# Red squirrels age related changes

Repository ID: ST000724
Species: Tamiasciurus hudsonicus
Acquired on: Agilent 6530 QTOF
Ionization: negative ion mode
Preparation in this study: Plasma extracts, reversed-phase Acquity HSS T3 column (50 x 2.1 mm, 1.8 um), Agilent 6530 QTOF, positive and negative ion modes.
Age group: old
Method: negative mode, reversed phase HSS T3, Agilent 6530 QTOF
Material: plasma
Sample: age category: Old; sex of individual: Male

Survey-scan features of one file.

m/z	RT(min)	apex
415.146	1.88	1.6e3
182.046	1.90	3.5e3
403.049	1.90	3.4e3
209.068	1.90	1.9e3
197.055	1.90	5.6e3
379.083	1.90	2.4e3
397.031	1.90	1.7e3
160.045	1.91	2.2e3
209.070	1.91	2.2e3
205.034	1.94	2.3e3
205.839	1.94	2.0e3
197.807	1.95	5.2e3
199.804	1.95	2.8e3
195.810	1.95	5.0e3
264.055	1.95	2.1e3
319.066	1.95	1.8e3
255.822	1.97	5.9e3
157.014	2.00	2.5e3
207.050	2.00	3.4e3
164.945	2.01	4.3e3
146.981	2.01	1.7e3
277.085	2.02	3.7e3
207.836	2.04	1.7e3
283.070	2.05	2.8e3
165.038	2.05	2.3e3
210.075	2.05	1.7e3
257.818	2.08	6.0e3
295.984	2.08	2.0e3
266.034	2.09	3.0e3
142.050	2.10	7.3e3
259.816	2.10	2.1e3
157.016	2.10	1.9e3
203.054	2.12	4.5e3
315.075	2.12	3.7e3
131.034	2.13	1.0e4
251.078	2.13	5.0e3
113.021	2.14	3.4e3
145.051	2.15	4.5e3
141.018	2.15	2.9e3
315.080	2.15	2.7e3
313.057	2.15	2.6e3
245.113	2.16	2.4e3
305.055	2.17	5.0e3
307.050	2.17	1.8e3
177.022	2.18	3.1e3
147.065	2.20	5.6e3
295.100	2.20	2.1e3
265.042	2.22	1.9e3
140.986	2.22	1.7e3
275.064	2.23	4.9e3
168.051	2.23	2.7e3
133.050	2.23	2.1e3
345.106	2.23	1.8e3
190.050	2.24	8.4e3
265.036	2.24	1.9e3
235.029	2.25	1.9e3
253.066	2.26	1.8e3
172.999	2.28	3.8e3
261.007	2.29	6.9e3
212.002	2.30	1.7e3
235.032	2.30	1.8e3
174.995	2.31	1.8e3
365.134	2.32	3.6e3
234.982	2.33	2.6e3
183.027	2.34	7.7e3
283.069	2.36	3.6e3
313.057	2.36	2.5e3
277.086	2.43	4.1e3
164.944	2.43	2.6e3
294.065	2.43	2.5e3
309.108	2.43	2.3e3
174.955	2.45	3.5e3
301.059	2.46	4.3e3
197.023	2.46	2.5e3
329.086	2.47	2.1e3
275.058	2.49	4.8e3
87.045	2.50	6.8e3
263.024	2.50	2.8e3
300.046	2.50	2.8e3
276.081	2.50	1.9e3
326.910	2.50	1.8e3
217.027	2.51	5.9e3
289.943	2.51	4.3e3
188.092	2.51	3.9e3
445.120	2.51	3.0e3
291.941	2.51	2.4e3
324.913	2.51	1.8e3
175.058	2.51	1.8e3
287.089	2.51	1.7e3
683.266	2.51	7.6e3
564.193	2.51	6.6e3
295.051	2.51	5.3e3
233.059	2.51	5.3e3
712.220	2.51	2.9e3
257.077	2.51	2.6e3
267.074	2.51	2.2e3
354.168	2.51	2.0e3
317.065	2.51	2.0e3
281.071	2.51	1.8e3
293.054	2.52	1.1e4
